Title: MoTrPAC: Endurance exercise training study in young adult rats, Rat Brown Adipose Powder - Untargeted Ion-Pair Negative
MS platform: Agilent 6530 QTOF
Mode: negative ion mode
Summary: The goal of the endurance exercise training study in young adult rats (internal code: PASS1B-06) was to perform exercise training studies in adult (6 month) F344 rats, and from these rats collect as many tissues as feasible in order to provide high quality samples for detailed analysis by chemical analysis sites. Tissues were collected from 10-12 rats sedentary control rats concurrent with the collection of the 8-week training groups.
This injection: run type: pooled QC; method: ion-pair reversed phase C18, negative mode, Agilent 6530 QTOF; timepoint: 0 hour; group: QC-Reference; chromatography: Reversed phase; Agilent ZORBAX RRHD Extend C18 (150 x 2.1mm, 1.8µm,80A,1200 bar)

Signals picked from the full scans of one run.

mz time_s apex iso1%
286.059 302 1.7e3 -
529.925 303 5.2e3 -
569.103 303 3.6e3 -
558.964 303 1.8e3 -
705.887 303 1.7e3 -
574.948 304 3.0e3 -
517.965 304 2.1e3 -
610.908 304 1.8e3 -
370.922 304 1.8e3 -
218.006 305 2.4e3 -
434.952 306 3.1e3 -
580.985 307 1.9e3 -
530.925 308 1.8e3 -
546.988 312 1.9e3 53
366.923 312 1.8e3 -
447.063 313 6.2e3 48
463.023 314 4.8e3 27
525.005 314 4.2e3 -
526.008 314 2.6e3 -
477.989 314 2.4e3 -
478.991 314 2.1e3 -
209.963 314 2.0e3 -
274.104 315 2.9e3 -
469.042 315 2.3e3 -
576.938 315 2.2e3 -
545.029 315 2.2e3 52
367.915 316 3.5e3 -
394.960 316 2.5e3 -
305.023 316 1.8e3 -
400.979 317 2.9e3 -
492.944 317 2.6e3 -
349.939 317 2.0e3 -
235.977 317 1.9e3 -
471.938 317 1.8e3 -
347.946 318 4.9e3 -
497.982 318 2.5e3 -
413.984 318 2.4e3 -
492.951 318 1.9e3 -
189.957 319 4.8e3 -
562.986 319 2.1e3 -
